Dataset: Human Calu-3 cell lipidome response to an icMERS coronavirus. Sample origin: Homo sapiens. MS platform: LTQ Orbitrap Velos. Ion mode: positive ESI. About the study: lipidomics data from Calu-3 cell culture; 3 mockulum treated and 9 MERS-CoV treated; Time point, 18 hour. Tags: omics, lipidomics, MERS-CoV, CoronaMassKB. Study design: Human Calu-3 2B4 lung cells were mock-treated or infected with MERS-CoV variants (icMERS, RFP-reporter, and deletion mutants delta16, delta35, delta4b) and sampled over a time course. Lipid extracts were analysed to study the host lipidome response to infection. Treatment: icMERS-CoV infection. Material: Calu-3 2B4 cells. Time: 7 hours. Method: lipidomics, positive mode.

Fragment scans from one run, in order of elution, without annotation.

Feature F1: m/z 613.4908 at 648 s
(199.0883;8) / (318.2610;100) / (357.0805;21) / (358.0978;10) / (377.2502;10) / (458.4426;15) / (459.5034;8) / (474.4851;14) / (529.4372;7) / (531.2858;47) / (539.3145;9) / (553.3356;13) / (555.4081;8) / (556.3715;9) / (595.5684;22) / (596.3123;23) / (597.7155;13) / (598.5427;14)

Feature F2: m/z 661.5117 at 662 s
(474.4055;21) / (522.4261;100) / (549.4355;7) / (587.4688;5) / (643.5399;65)

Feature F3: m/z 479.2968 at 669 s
(195.0439;11) / (221.1748;11) / (259.0912;11) / (283.1861;14) / (318.3450;13) / (361.3842;15) / (366.3175;12) / (367.3677;45) / (392.2745;76) / (401.4257;10) / (419.2711;28) / (420.3881;10) / (421.4375;21) / (423.3386;10) / (443.3878;24) / (460.4950;26) / (461.3877;100) / (462.3877;46)

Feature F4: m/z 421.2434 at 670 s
(140.1070;4) / (146.9824;6) / (235.1192;6) / (291.1947;51) / (309.1919;5) / (321.1442;16) / (375.2525;19) / (376.2599;100)

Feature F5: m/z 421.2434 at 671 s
(235.1208;4) / (319.1921;100) / (337.2132;25) / (375.2976;9) / (376.3255;17) / (403.3523;5)

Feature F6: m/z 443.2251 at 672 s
(215.1183;6) / (233.1097;8) / (269.2007;10) / (311.2083;13) / (327.3375;9) / (339.3276;7) / (344.2967;7) / (358.2726;8) / (383.2194;18) / (385.2738;12) / (386.8365;19) / (397.1812;34) / (407.3080;12) / (420.4353;11) / (424.4086;6) / (425.3168;82) / (426.4151;12) / (443.2256;100)

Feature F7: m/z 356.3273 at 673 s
(192.0987;10) / (256.1331;17) / (268.0836;16) / (282.1456;7) / (284.1941;13) / (296.1647;10) / (297.1407;9) / (300.2722;23) / (301.1663;8) / (310.3266;12) / (311.2963;7) / (314.9977;7) / (318.2153;10) / (321.6921;9) / (322.3202;8) / (338.2200;100) / (339.2307;37) / (340.1479;9)

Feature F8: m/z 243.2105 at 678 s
(109.0625;7) / (118.9846;9) / (121.0324;19) / (130.9866;37) / (133.0840;8) / (135.1288;9) / (145.0344;36) / (147.1160;24) / (149.1497;7) / (159.0518;54) / (161.0760;34) / (163.1272;6) / (173.0773;100) / (175.0578;13) / (187.1013;73) / (201.0956;46) / (215.1109;30) / (225.1636;11)

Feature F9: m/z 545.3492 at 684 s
(249.8986;59) / (281.2223;16) / (299.0476;14) / (301.1529;34) / (313.2086;16) / (318.2717;17) / (351.2278;32) / (355.3582;14) / (380.3566;9) / (416.2555;10) / (432.3330;15) / (485.4853;19) / (487.2971;21) / (500.3276;11) / (509.3716;26) / (513.6864;10) / (527.4133;58) / (528.4475;100)

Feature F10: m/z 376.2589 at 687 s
(292.3228;4) / (293.2137;19) / (302.2863;7) / (306.2099;6) / (318.2465;25) / (319.1462;41) / (320.1177;100) / (358.2863;12)

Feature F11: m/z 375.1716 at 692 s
(263.0474;26) / (319.1100;100) / (375.1730;96)

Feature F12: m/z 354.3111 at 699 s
(102.9947;100) / (175.0949;53) / (296.2610;5) / (318.2515;89) / (319.3077;8) / (326.2755;5) / (336.2539;53) / (337.2920;24)

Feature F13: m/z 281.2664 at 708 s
(165.1267;4) / (245.2407;44) / (246.2433;26) / (263.2607;100) / (264.2303;55)

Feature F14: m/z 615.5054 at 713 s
(318.1774;50) / (320.3574;66) / (439.3563;13) / (443.6945;16) / (476.5826;14) / (488.4886;11) / (503.5157;21) / (529.3301;18) / (531.3740;100) / (532.5228;10) / (533.4279;11) / (555.3743;17) / (556.5682;13) / (557.6473;19) / (571.9553;13) / (580.3325;17) / (597.5223;47) / (598.4874;35)

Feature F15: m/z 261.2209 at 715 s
(121.0692;4) / (134.9644;8) / (147.0276;6) / (149.0534;15) / (153.0358;4) / (159.0523;5) / (161.0475;6) / (163.0920;22) / (173.0945;7) / (175.1669;4) / (177.0903;12) / (187.0976;8) / (233.1650;7) / (243.1794;100)

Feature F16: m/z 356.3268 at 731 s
(112.0438;8) / (119.0439;8) / (119.8412;8) / (128.9541;10) / (141.9870;9) / (149.0600;44) / (150.0641;18) / (151.9058;10) / (172.0748;9) / (233.1168;11) / (234.1210;31) / (318.2408;100)

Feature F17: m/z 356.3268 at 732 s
(133.0333;6) / (135.9792;8) / (148.9637;10) / (150.1634;8) / (177.1287;6) / (189.1253;11) / (190.2155;6) / (233.1888;39) / (234.0893;56) / (256.1045;14) / (284.2275;22) / (297.1099;11) / (310.3229;19) / (313.3669;8) / (318.2363;88) / (320.2711;27) / (338.2446;100) / (339.3122;45)

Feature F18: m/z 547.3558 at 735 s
(362.3260;15) / (431.4316;6) / (462.1186;10) / (471.3735;5) / (486.6764;10) / (487.3346;100) / (488.3320;8) / (489.2288;9) / (503.3617;7) / (517.6922;5) / (528.8418;8) / (529.5403;26) / (530.4440;17) / (531.3091;6) / (547.3483;28)

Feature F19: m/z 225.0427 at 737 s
(83.0262;5) / (95.1134;5) / (109.1477;9) / (111.1397;6) / (113.0616;5) / (123.0363;20) / (127.1514;7) / (137.1166;7) / (151.1193;5) / (165.0994;10) / (169.1786;4) / (179.1443;18) / (189.1511;32) / (190.1313;10) / (207.1636;100) / (208.0868;39) / (209.0238;41) / (210.9998;7)

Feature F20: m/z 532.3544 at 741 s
(319.1100;15) / (375.1729;100) / (431.2352;27)

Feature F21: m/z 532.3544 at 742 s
(431.2037;28) / (487.2865;100) / (515.3877;12)

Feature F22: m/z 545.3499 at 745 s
(181.1162;17) / (184.0411;18) / (321.3063;26) / (390.9166;20) / (443.4223;44) / (445.4090;22) / (451.5197;17) / (460.3509;30) / (469.3350;33) / (485.2026;100) / (487.8063;18) / (489.1964;16) / (501.4118;14) / (506.2858;22) / (515.8925;23) / (526.6608;31) / (527.4562;82) / (528.4321;53)

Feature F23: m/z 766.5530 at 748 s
(375.2032;14) / (431.2912;34) / (487.3459;100)

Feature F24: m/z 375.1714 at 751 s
(263.0477;26) / (319.1103;100) / (375.1733;97)

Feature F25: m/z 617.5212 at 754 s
(320.2871;100) / (411.4313;4) / (505.5337;8) / (532.4188;18) / (533.2778;7) / (545.4211;15) / (558.4394;7) / (559.5144;52) / (561.4104;8) / (573.4220;5) / (599.5724;17) / (600.5906;25)

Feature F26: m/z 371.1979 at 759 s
(175.0157;4) / (195.0364;25) / (231.0786;6) / (259.0735;4) / (268.2639;9) / (315.1361;100) / (371.1982;24)

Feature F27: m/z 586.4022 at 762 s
(175.1040;8) / (195.0858;15) / (199.1725;16) / (219.1120;11) / (305.3102;6) / (307.1345;8) / (387.3181;13) / (392.3050;8) / (455.7798;6) / (487.3911;26) / (523.3243;9) / (526.3676;16) / (527.3227;8) / (528.4138;10) / (551.5117;14) / (560.3534;7) / (568.4270;20) / (569.4055;100)

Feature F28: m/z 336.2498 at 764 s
(164.0168;7) / (165.0396;12) / (166.0205;5) / (180.1668;6) / (182.0648;8) / (194.0556;28) / (208.1115;16) / (220.0635;95) / (234.1691;7) / (248.1035;6) / (261.9936;5) / (276.2845;7) / (291.2315;12) / (318.2191;100) / (319.2693;18)

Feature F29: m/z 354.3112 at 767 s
(103.0065;66) / (175.1246;31) / (282.2199;4) / (296.3364;8) / (318.2848;100) / (336.2573;26) / (337.3289;10)

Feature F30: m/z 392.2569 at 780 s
(306.1823;16) / (307.1851;59) / (308.1873;100) / (374.2433;14)
